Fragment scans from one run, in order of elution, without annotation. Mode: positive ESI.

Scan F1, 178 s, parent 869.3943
strong (>30%): 522.2195 324.1549 635.3020 670.3415 671.3240 523.2222 437.2389
medium (5-30%): 636.3088 325.1605 607.3066

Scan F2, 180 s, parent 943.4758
strong (>30%): 730.3595 943.4722 731.3630 397.2085
medium (5-30%): 496.2698 284.1244 709.3959 625.3159 610.3192 732.3651

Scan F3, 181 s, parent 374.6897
strong (>30%): 244.1657 167.0820 185.0928 147.1131
medium (5-30%): 217.1322 233.0957 245.1692 129.1031 226.1557 130.0870

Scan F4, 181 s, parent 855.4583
strong (>30%): 643.3304 642.3467 644.0063 397.2069 284.1237 644.3307
medium (5-30%): 855.4495 610.3184 625.3227 496.2827

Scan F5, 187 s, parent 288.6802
strong (>30%): 110.0716 178.1327
medium (5-30%): 116.0695 223.1567 251.1509 111.0722 138.0653 224.1585 95.0602 183.1515

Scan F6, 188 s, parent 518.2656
strong (>30%): 229.1544 133.0869
medium (5-30%): 104.0532 177.1120 89.0609 230.1566 221.1398 141.0670
weak (<5%): 183.1509 503.3006

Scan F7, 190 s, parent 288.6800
strong (>30%): 110.0713 223.1562 178.1348
medium (5-30%): 116.0715 251.1505 179.1374 111.0750 206.1304 224.1588 138.0679

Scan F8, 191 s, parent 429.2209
strong (>30%): 229.1548 284.1264
medium (5-30%): 155.0828 173.1269 104.0532 148.0609 201.1219 187.1080 256.1314 369.2083

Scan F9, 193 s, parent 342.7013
strong (>30%): 243.1337 215.1387 213.0875
medium (5-30%): 230.1143 244.1376 86.0971 216.1406 185.1651 197.1288 133.0609

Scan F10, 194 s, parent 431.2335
strong (>30%): 229.1544
medium (5-30%): 127.0856 207.1123 120.0819 183.1514 175.0888 156.0816 129.1019 226.1219 179.1176

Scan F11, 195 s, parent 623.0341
strong (>30%): 623.0312 540.0060 477.9902
medium (5-30%): 558.0174 475.9951 455.9868 413.9763 393.9680 415.9722 331.9530

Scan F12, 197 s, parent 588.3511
strong (>30%): 183.1499 263.1486 211.1448
medium (5-30%): 235.1555 230.1115 209.0916 212.1458 116.0728 122.0730 244.1294

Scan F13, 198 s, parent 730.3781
strong (>30%): 245.1133 514.2863 284.1239 230.1111 316.1475 397.2075 217.1334
medium (5-30%): 341.1840 486.2718 730.3813

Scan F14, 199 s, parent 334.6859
strong (>30%): 201.1228 212.1026 229.1542 167.0814 156.1013
medium (5-30%): 184.1070 195.0762 141.1009 309.1446 183.1490

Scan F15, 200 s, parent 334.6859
strong (>30%): 201.1233 212.1027 229.1550 167.0820 156.1008
medium (5-30%): 184.1059 141.1033 195.0759 125.0718 86.0961

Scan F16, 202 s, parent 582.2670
strong (>30%): 230.1118
medium (5-30%): 213.0901 215.1371 217.0839 129.1031 229.1545 244.1259 231.1173 197.1336 186.1223

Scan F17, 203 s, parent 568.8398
strong (>30%): 230.1133
medium (5-30%): 231.1158 468.2454 213.0867
weak (<5%): 339.2021 226.1180 329.1816 129.1025 133.0605 469.2481

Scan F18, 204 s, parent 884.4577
strong (>30%): 884.4521
medium (5-30%): 230.1129 516.2839 710.3494 597.2757 711.3650 244.1314 326.2280 229.1004 598.2725

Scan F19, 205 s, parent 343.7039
strong (>30%): 214.1301 197.1037 229.1553 169.1080
medium (5-30%): 186.1330 112.0877 217.1371 155.0820 311.1830 157.1067

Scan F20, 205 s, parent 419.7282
strong (>30%): 230.1140 155.0811 183.1495 337.2238 217.1344
medium (5-30%): 252.1342 365.2167 213.0845 245.1291 399.2017

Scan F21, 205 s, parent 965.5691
strong (>30%): 965.5628
medium (5-30%): 751.4277 730.3616 230.1149 752.4424 731.3636 428.2134 650.3928 439.2871 211.1451

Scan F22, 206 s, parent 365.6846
strong (>30%): 244.1659 167.0815 217.1332 147.1129
medium (5-30%): 226.1544 245.1681 130.0865 129.1022 245.1270 168.0842

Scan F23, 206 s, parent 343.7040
strong (>30%): 214.1300 229.1544 169.1086 197.1042
medium (5-30%): 186.1349 112.0863 311.1834 157.1099 217.1329 155.0811

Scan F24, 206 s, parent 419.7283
strong (>30%): 230.1133 217.1334 155.0822 183.1496 337.2246 252.1351
medium (5-30%): 213.0870 365.2186 245.1282 399.2019

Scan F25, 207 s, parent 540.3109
strong (>30%): 215.1392 200.1394
medium (5-30%): 228.1335 216.1414 308.1975 537.2993 316.1866 201.1413 155.1183 409.2441

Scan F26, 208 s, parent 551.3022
strong (>30%): 326.2068 200.1395
medium (5-30%): 229.1544 215.1393 228.1314 327.2100 437.7406 438.2376 183.1124 201.1362

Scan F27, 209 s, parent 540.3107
strong (>30%): 215.1389 200.1395
medium (5-30%): 216.1419 228.1351 308.1966 183.1133 201.1410 316.1859 537.3021
weak (<5%): 409.2423

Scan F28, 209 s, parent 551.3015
strong (>30%): 326.2061 200.1402
medium (5-30%): 229.1542 437.7361 228.1337 215.1367 201.1407 201.1261 155.1192 186.1238

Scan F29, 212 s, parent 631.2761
strong (>30%): 229.0971
medium (5-30%): 184.0765 258.1100 230.0994 183.1480 241.0807 215.1399 155.0820 183.0944 328.1651

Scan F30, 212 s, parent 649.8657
strong (>30%): 428.2139 230.1146 229.1545 331.1571 244.1281
medium (5-30%): 323.1726 429.2116 120.0816 266.1260 231.1151

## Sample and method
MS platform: maXis
This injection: setting: bioreactor; treatment: Glycocholic acid; time: 0 h
Dataset: Bile Acid Bioreactor Samples
Accession: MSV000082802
